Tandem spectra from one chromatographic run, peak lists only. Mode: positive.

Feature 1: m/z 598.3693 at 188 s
(158.0987, 86%); (183.1566, 32%); (186.0952, 100%); (211.1530, 20%); (226.1282, 23%); (244.1033, 31%); (285.1679, 54%); (312.2048, 19%); (358.1515, 20%); (456.2886, 20%)

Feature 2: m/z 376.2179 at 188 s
(84.0476, 41%); (84.0838, 20%); (86.0996, 46%); (110.0753, 100%); (120.0849, 28%); (129.1070, 76%); (176.1253, 29%); (197.1367, 36%); (226.1285, 21%); (263.1505, 52%)

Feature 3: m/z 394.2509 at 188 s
(86.0988, 4%); (119.0531, 5%); (120.0854, 5%); (129.1067, 7%); (136.0808, 100%); (137.0848, 10%); (183.1204, 5%); (200.0794, 4%); (235.1538, 15%); (246.0876, 4%)

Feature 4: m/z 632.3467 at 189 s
(129.1074, 50%); (136.0807, 51%); (183.1565, 19%); (211.1529, 23%); (233.1384, 100%); (261.1344, 73%); (262.1158, 16%); (424.2042, 35%); (436.2496, 44%); (448.7705, 20%)

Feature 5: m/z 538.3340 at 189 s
(84.0477, 11%); (86.0996, 19%); (129.1072, 100%); (130.0549, 50%); (136.0808, 42%); (147.0821, 58%); (200.1477, 22%); (207.1215, 14%); (240.1443, 13%); (260.1720, 15%)

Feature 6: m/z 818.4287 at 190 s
(169.1405, 14%); (197.1369, 16%); (245.1389, 17%); (249.1203, 17%); (326.1853, 29%); (475.2394, 13%); (493.2508, 82%); (494.2540, 23%); (622.2986, 14%); (818.4286, 100%)

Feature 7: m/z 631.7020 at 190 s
(129.1073, 52%); (136.0809, 52%); (183.1568, 19%); (211.1532, 23%); (233.1384, 100%); (234.1414, 16%); (261.1346, 79%); (424.2052, 35%); (448.7701, 17%); (495.2447, 16%)

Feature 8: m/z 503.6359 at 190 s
(70.0686, 23%); (84.0840, 29%); (86.1000, 31%); (120.0856, 31%); (129.1065, 100%); (136.0805, 83%); (233.1379, 73%); (240.1446, 22%); (261.1355, 40%); (343.6692, 22%)

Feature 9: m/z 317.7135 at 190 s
(84.0843, 17%); (86.0998, 31%); (120.0850, 100%); (129.1072, 19%); (130.0708, 25%); (130.0910, 37%); (147.1195, 26%); (175.0939, 34%); (217.1048, 18%); (234.1332, 36%)

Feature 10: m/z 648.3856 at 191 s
(105.0700, 19%); (201.1321, 15%); (216.1075, 100%); (233.1602, 38%); (285.1322, 92%); (302.1847, 19%); (303.1436, 79%); (398.2219, 34%); (517.2849, 19%); (648.3856, 16%)

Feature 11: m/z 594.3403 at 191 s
(86.0999, 6%); (136.0811, 100%); (137.0844, 10%); (148.0666, 6%); (171.1201, 7%); (249.1708, 13%); (261.1562, 21%); (334.1910, 31%); (335.1944, 7%); (419.2839, 6%)

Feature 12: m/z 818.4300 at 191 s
(169.1406, 22%); (197.1370, 24%); (217.1431, 17%); (245.1391, 24%); (249.1207, 23%); (326.1860, 39%); (346.1915, 16%); (493.2513, 99%); (494.2546, 27%); (818.4294, 100%)

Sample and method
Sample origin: Mus musculus
Acquired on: impact
Preparation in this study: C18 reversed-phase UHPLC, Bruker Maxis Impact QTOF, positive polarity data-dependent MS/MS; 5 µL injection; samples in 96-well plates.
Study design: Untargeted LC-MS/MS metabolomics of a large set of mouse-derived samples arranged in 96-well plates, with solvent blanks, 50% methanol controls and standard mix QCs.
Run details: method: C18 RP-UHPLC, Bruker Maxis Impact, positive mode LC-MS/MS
